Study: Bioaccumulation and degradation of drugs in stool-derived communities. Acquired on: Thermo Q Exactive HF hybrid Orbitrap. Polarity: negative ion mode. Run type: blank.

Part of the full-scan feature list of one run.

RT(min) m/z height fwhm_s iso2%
3.53 91.0184 9.2e4 3 -
3.53 190.9766 3.3e4 12 -
3.53 186.9334 2.2e4 7 -
3.53 162.9817 2.1e4 2 -
3.53 174.9257 1.0e5 13 -
3.53 169.0865 2.7e4 9 -
3.53 301.0115 2.6e4 5 -
3.54 130.9357 4.4e4 11 -
3.54 175.9240 3.4e4 17 -
3.54 300.9196 2.8e4 5 -
3.54 140.0345 2.4e4 8 -
3.54 197.9091 2.2e4 2 -
3.54 307.9348 2.7e4 16 -
3.54 269.0054 2.0e4 6 -
3.55 112.9620 1.9e5 2 -
3.55 113.0060 1.8e5 2 -
3.55 163.8967 1.3e5 14 -
3.55 111.0079 7.0e4 4 -
3.55 205.8394 3.0e4 12 -
3.55 266.8823 2.5e4 6 -
3.55 279.9081 2.4e4 13 -
3.55 165.0188 2.2e4 1 -
3.55 109.0399 2.2e4 9 -
3.55 237.8709 2.2e4 4 -
3.55 126.0301 2.2e4 9 -
3.55 218.8531 4.2e4 12 -
3.55 190.9320 3.1e4 2 -
3.55 182.9880 2.6e4 5 -
3.55 340.8545 2.1e4 5 -
3.55 339.1999 2.0e4 4 -
3.56 90.9875 7.9e4 3 -
3.56 119.9067 6.1e4 16 -
3.56 172.9101 3.8e4 19 -
3.56 292.9446 3.0e4 11 -
3.56 85.9456 2.7e4 11 -
3.56 97.9304 2.4e4 15 -
3.56 146.9704 2.2e4 7 -
3.56 123.0191 2.1e4 4 -
3.56 257.8466 2.0e4 2 -
3.56 139.0142 2.0e4 9 -
3.57 259.0075 5.2e4 25 -
3.57 112.9633 1.9e5 2 -
3.57 173.9659 2.8e4 5 -
3.57 113.0073 1.9e5 2 -
3.57 112.9890 6.2e4 9 -
3.58 186.0767 3.0e4 10 -
3.58 197.9575 2.0e4 2 -
3.58 192.9283 1.9e5 22 -
3.58 114.9332 1.7e5 22 -
3.58 194.9239 8.1e4 24 -
3.58 162.9818 2.3e4 5 -
3.59 143.9149 2.9e4 11 -
3.59 169.0865 2.5e4 2 -
3.59 245.8947 2.1e4 5 -
3.59 109.0399 2.1e4 4 -
3.59 200.8507 2.1e4 6 -
3.59 330.9377 2.0e4 6 -
3.59 149.0023 2.3e4 4 -
3.60 148.0430 1.9e5 72 -
3.60 199.8507 8.7e4 17 -
3.60 71.0129 2.8e4 5 -
3.60 197.8516 2.7e4 3 -
3.60 200.8584 2.7e4 13 -
3.60 103.9362 2.7e4 15 -
3.60 299.0158 2.5e4 3 -
3.60 151.0394 2.3e4 15 -
3.60 214.0706 2.1e4 4 -
3.60 210.9160 2.1e4 2 -
3.60 224.9989 2.0e4 2 -
3.60 118.9261 9.3e4 22 -
3.60 147.0112 6.5e4 29 -
3.60 90.9992 2.6e4 2 -
3.60 157.0694 2.5e4 4 -
3.60 210.9997 2.2e4 3 -
3.60 154.9043 2.0e4 2 -
3.61 213.9106 3.7e4 14 -
3.61 174.8635 2.8e4 16 -
3.61 74.0238 2.7e4 2 -
3.61 149.0237 2.5e4 9 -
3.61 228.9051 2.9e4 16 -
3.62 275.9061 7.8e4 26 -
3.62 266.8822 2.4e4 4 -
3.62 317.0064 2.0e4 3 -
3.63 191.0659 2.9e4 4 -
3.63 260.9162 8.6e4 20 -
3.63 191.9278 2.6e4 6 -
3.63 355.0201 2.3e4 3 -
3.63 159.0850 2.0e4 6 -
3.64 581.5264 3.7e4 6 -
3.64 172.8298 2.6e4 2 -
3.64 331.0223 2.5e4 6 -
3.64 193.0169 2.0e4 10 -
3.64 112.9623 2.0e5 2 -
3.64 190.8798 2.8e4 15 -
3.64 171.1021 2.7e4 4 -
3.64 284.8412 2.6e4 5 -
3.64 330.8991 2.5e4 10 -
3.64 156.9748 2.3e4 6 -
3.64 112.9907 5.5e4 3 -
3.64 283.0211 2.7e4 6 -
3.64 215.9140 2.2e4 11 -
3.65 254.9264 2.3e4 8 -
3.65 200.9976 2.2e4 5 -
3.65 113.0069 1.9e5 2 -
3.65 326.9035 1.6e5 42 -
3.65 351.0085 2.3e4 6 -
3.65 142.9807 2.1e4 6 -
3.66 191.0235 2.8e4 5 -
3.66 126.0301 2.7e4 2 -
3.66 164.0345 2.6e4 13 -
3.66 598.5165 2.3e4 4 -
3.66 237.0353 2.0e4 3 -
3.66 307.9346 2.5e4 2 -
3.66 109.0399 2.3e4 6 -
3.66 128.8773 2.3e4 8 -
3.66 156.8942 2.2e4 9 -
3.67 140.9853 9.9e4 5 -
3.67 112.9633 1.9e5 2 -
3.67 90.9872 9.2e4 2 -
3.67 133.0135 2.3e4 5 -
3.67 190.9323 2.1e4 2 -
3.67 265.9505 2.0e4 2 -
3.67 116.9520 4.4e4 6 -
3.67 148.9384 2.4e4 15 -
3.67 130.1149 2.3e4 2 -
3.67 184.8892 2.2e4 8 -
3.68 112.9895 7.1e4 7 -
3.68 193.0088 2.1e4 3 -
3.69 277.9063 2.7e4 10 -
3.69 90.9989 2.5e4 2 -
3.69 335.0335 2.4e4 2 -
3.69 182.9880 2.1e4 3 -
3.69 269.0054 2.0e4 4 -
3.69 160.8920 2.9e4 5 -
3.69 238.9314 2.1e4 6 -
3.69 124.9542 2.8e4 4 -
3.70 156.9749 2.0e4 2 -
3.70 90.9993 3.1e4 4 -
3.71 191.0238 2.7e4 3 -
3.71 118.0219 2.0e4 2 -
3.71 176.8836 2.1e4 2 -
3.72 129.9750 2.1e5 38 -
3.72 104.0344 9.4e4 38 -
3.72 381.0191 2.3e4 2 -
3.72 140.0346 2.2e4 9 -
3.72 332.9607 2.1e4 5 -
3.72 147.9402 2.1e4 4 -
3.72 299.9192 1.9e5 23 -
3.72 318.8727 2.5e4 4 -
3.73 171.0068 3.1e4 10 -
3.73 141.8674 2.4e4 5 -
3.73 160.8413 1.3e5 9 -
3.73 111.0080 8.5e4 10 -
3.73 173.9651 3.2e4 9 -
3.73 92.9191 2.4e4 5 -
3.73 100.9146 2.1e4 3 -
3.73 236.9990 2.0e4 3 -
3.74 240.9108 1.5e5 23 -
3.74 91.0191 8.8e4 9 -
3.74 308.9986 2.5e4 1 -
3.74 626.5483 2.5e4 6 -
3.74 267.0097 2.3e4 3 -
3.74 230.8818 2.2e4 4 -
3.74 287.0324 2.4e4 4 -
3.75 188.8872 2.4e4 18 -
3.75 316.9090 2.2e4 2 -
3.75 162.9132 2.0e4 2 -
3.75 102.9559 1.2e5 14 -
3.75 162.8385 1.1e5 9 -
3.75 181.9467 8.3e4 18 -
3.75 112.9910 6.3e4 3 -
3.75 280.9158 3.3e4 17 -
3.75 277.1842 3.9e4 16 -
3.75 292.8964 2.3e4 8 -
3.77 267.0097 2.3e4 1 -
3.77 174.8635 2.2e4 2 -
3.77 244.9855 2.0e4 2 -
3.77 112.9627 1.9e5 3 -
3.77 112.9895 6.1e4 3 -
3.77 127.0005 4.6e4 14 -
3.77 167.8361 2.0e4 4 -
3.78 121.0286 2.2e5 2 -
3.78 119.9462 1.6e5 13 -
3.78 144.9911 8.7e4 18 -
3.78 233.9704 3.1e4 2 -
3.78 129.0298 2.6e4 9 -
3.78 94.0289 2.1e4 4 -
3.78 135.9702 7.3e4 10 -
3.78 223.0196 4.8e4 2 -
3.78 300.9200 2.8e4 10 -
3.79 94.9941 1.4e5 23 -
3.79 140.9854 1.3e5 4 -
3.79 248.9219 7.5e4 21 -
3.79 226.9946 4.2e4 11 -
3.79 172.9574 2.7e4 19 -
